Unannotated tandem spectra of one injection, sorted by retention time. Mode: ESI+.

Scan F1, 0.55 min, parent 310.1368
strong: 182.079 293.115 310.137. medium: 288.932 294.118. weak: 150.176 230.142 247.108 260.935 264.921 286.925.

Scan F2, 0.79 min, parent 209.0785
strong: 84.960 149.060 186.991 192.102. medium: 102.971 118.051 125.987 143.999 150.065 151.041 176.982 186.965 192.068 203.942 209.082. weak: 80.949 105.071 107.050 120.982 164.072 167.979 168.066 185.929 187.030 205.005.

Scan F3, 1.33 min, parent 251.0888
strong: 104.107 200.922 228.917 232.928 251.089. medium: 84.961 158.929 210.954 218.930 229.041 246.928. weak: 81.895 132.103 155.976 176.940 181.204 204.937 210.921 211.928 227.084 228.964.

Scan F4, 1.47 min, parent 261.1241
strong: 136.076 240.018 258.028 261.125. medium: 84.960 90.977 98.061 107.050 121.030 155.084 237.908. weak: 90.972 113.071 147.046 173.975 233.131 245.039.

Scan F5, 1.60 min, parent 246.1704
strong: 124.087. weak: 84.110 84.960 125.939 147.120 224.928.

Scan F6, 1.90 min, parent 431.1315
strong: 175.036 431.132. medium: 175.023 176.042 401.126. weak: 75.912 114.903 140.070.

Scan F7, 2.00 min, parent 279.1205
strong: 80.949 84.961 149.025 200.921 228.916 262.182. medium: 82.946 90.977 95.086 109.102 119.087 147.046 159.082 161.062 173.063 177.092 191.108 203.071 218.933 219.060 220.062 234.963 237.911 256.885 256.912 261.080 270.933.

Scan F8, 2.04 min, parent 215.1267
strong: 157.026 215.126. medium: 84.961 155.072 176.941 197.048. weak: 102.971 119.087 124.969 133.939 139.076 141.055 151.113 151.939 173.945 179.109 183.066 192.950 199.097.

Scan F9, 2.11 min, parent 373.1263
strong: 373.126. medium: 137.060. weak: 86.097 90.977 149.061 174.209 239.738 306.891.

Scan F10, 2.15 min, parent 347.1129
strong: 137.060 149.060 193.052 299.091. medium: 119.050 121.066 147.046 150.069 162.069 329.107 347.115. weak: 80.949 91.055 118.097 134.106 138.065 144.046 145.049 151.077 179.072 181.052 213.097 297.081 300.961 303.091.

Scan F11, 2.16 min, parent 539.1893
strong: 539.187. medium: 175.037. weak: 112.138 183.813 214.970 235.736 256.317 354.989 450.171.

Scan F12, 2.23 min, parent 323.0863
strong: 250.942 265.089. medium: 138.060 221.098 232.931 243.109 303.900.

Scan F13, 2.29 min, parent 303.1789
strong: 303.177. weak: 81.070 86.097 90.977 102.075 106.004 155.129 161.097 240.913.

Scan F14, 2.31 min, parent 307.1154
strong: 307.120. medium: 177.058. weak: 95.087 100.076 120.082 124.088 167.837 203.109 212.179 239.915 265.187 289.143.

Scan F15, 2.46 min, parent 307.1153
strong: 307.119. weak: 84.960 85.995 89.026 99.045 109.102 133.102 147.082 158.956 161.061 177.093 187.076 199.118 220.909 263.130 289.146 291.126 291.159.

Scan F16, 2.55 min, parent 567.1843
strong: 567.183. medium: 140.070 175.039. weak: 197.236 255.124 301.011 469.712 531.374.

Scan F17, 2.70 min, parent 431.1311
strong: 431.129. medium: 89.060 133.088. weak: 100.874 122.085 129.884 133.103 173.119 282.030.

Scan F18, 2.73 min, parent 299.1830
strong: 299.182. weak: 81.071 86.097 89.060 93.071 94.110 95.050 95.086 105.071 107.087 109.065 116.071 123.117 137.097 147.045 165.093 183.103 193.124 219.140 232.929 236.923 245.120 265.146.

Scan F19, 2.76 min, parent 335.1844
strong: 335.182. weak: 95.050 95.086 105.071 120.083 123.082 159.118 187.114 189.092 217.125 267.055 289.148 317.179 319.123 319.159.

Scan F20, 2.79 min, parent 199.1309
strong: 128.951 135.945 146.961 199.130. medium: 88.968 100.076 106.992 107.952 114.971 125.003 125.963 131.975 140.071 153.956 158.005 158.961 176.014 176.973 176.986. weak: 90.949 95.086 97.009 107.087 121.102 149.987 155.976 159.971 177.982.

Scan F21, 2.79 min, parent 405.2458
strong: 137.061 140.069 151.041 177.058 206.932 246.994 389.200.

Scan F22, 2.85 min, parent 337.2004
strong: 337.204. weak: 81.070 107.086 121.102 125.005 131.072 133.102 135.082 153.939 163.076 199.114 227.146 231.140 232.930 250.941 275.127 300.166 301.146 301.186 319.157 319.191 321.172.

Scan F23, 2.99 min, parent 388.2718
strong: 86.097 89.061 120.082 123.082 123.118 137.061 150.079 151.040 163.077 166.087 167.854 175.113 307.194 321.003 331.211.

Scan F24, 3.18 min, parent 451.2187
strong: 405.215. medium: 191.062 249.100 289.131 307.147 347.174 406.219. weak: 89.060 109.066 130.088 133.018 137.061 151.077 163.135 216.978 226.191 231.093 247.088 287.120 348.182 405.167 451.223.

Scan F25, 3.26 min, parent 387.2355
strong: 387.235. weak: 86.097 89.060 133.087 150.079.

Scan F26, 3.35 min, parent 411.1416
strong: 79.055 83.060 95.086 97.066 107.086 117.092 123.081 131.071 171.118 232.930 258.090 327.166 337.210.

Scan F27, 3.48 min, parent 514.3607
strong: 89.060 133.086. medium: 115.077 140.070 191.131. weak: 87.045 97.066 102.092 103.040 117.092 134.089 137.099 159.119 302.908 345.253 379.685.

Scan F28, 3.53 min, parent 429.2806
strong: 429.280. weak: 81.070 83.050 86.097 89.060 107.086 109.065 119.086 121.066 121.102 137.060 145.103 149.098 151.077 159.119 161.062 203.108 215.109 307.137 367.192 411.219 413.237.

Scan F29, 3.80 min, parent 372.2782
strong: 150.077. medium: 372.277. weak: 81.070 95.086 107.086 109.102 111.045 119.086 123.118 127.077 133.102 137.062 151.040 151.082 161.097 161.134 162.153 171.119 173.099 299.132 327.198 341.107 355.157 355.195 356.197.

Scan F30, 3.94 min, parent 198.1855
strong: 198.185. medium: 100.076 128.951 140.071 146.961 158.961. weak: 81.071 83.086 88.968 95.086 97.008 106.993 107.951 114.972 115.965 117.960 121.102 123.081 125.002 125.962 126.956 134.974 135.945 153.956 158.005 158.154 176.015 176.974.

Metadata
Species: Zea mays with Bacillus subtilis
MS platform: Q-Exactive
Study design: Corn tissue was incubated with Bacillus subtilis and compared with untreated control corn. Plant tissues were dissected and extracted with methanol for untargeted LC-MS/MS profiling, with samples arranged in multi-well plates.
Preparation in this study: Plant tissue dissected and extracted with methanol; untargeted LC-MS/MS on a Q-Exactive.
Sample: treatment: Bacillus subtilis inoculation; material: corn plant tissue; extract: methanol
Title: Corn-Bacillus Interaction V
Tags: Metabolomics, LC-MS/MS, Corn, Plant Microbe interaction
